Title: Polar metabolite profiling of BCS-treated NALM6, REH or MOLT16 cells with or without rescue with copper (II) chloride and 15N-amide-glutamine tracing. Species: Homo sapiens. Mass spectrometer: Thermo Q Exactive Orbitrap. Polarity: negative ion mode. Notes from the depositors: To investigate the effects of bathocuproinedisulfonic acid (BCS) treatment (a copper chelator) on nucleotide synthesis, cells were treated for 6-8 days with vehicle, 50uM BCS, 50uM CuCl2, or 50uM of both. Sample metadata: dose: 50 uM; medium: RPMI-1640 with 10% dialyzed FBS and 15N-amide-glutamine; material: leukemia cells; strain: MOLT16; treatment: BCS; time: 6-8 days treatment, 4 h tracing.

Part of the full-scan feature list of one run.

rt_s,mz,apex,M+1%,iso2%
544,166.056,2.9e5,-,-
544,165.021,2.9e5,-,-
544,350.976,2.6e5,-,-
544,86.025,2.1e5,-,-
544,362.054,2.0e5,-,-
544,445.044,1.8e5,-,-
544,266.089,1.8e5,-,-
544,106.997,1.7e5,-,-
544,389.054,1.6e5,-,-
544,408.047,1.5e5,-,-
545,540.055,1.7e6,22,-
545,383.986,2.7e5,-,-
545,405.029,1.4e5,-,-
546,391.033,1.4e6,13,-
546,96.978,2.6e5,-,-
546,118.016,2.0e5,-,-
546,454.057,2.0e5,-,-
546,403.100,1.6e5,-,-
546,463.054,1.5e5,-,-
546,290.089,1.4e5,-,-
547,317.033,4.6e5,11,-
547,390.037,3.9e5,-,-
547,278.999,3.7e5,-,-
547,347.043,1.0e6,9,-
547,348.063,9.2e5,-,-
547,193.025,6.3e5,-,-
547,390.050,6.1e5,18,-
547,80.965,4.5e5,-,-
547,436.082,4.3e5,-,-
547,361.023,3.9e5,-,-
547,168.042,3.7e5,-,-
547,421.063,3.0e5,-,-
547,280.068,3.0e5,-,-
547,429.049,2.7e5,22,-
547,344.074,2.5e5,-,-
547,229.036,2.2e5,-,-
547,303.054,2.1e5,-,-
547,233.031,2.0e5,-,-
547,453.016,2.0e5,-,-
547,370.060,1.9e5,-,-
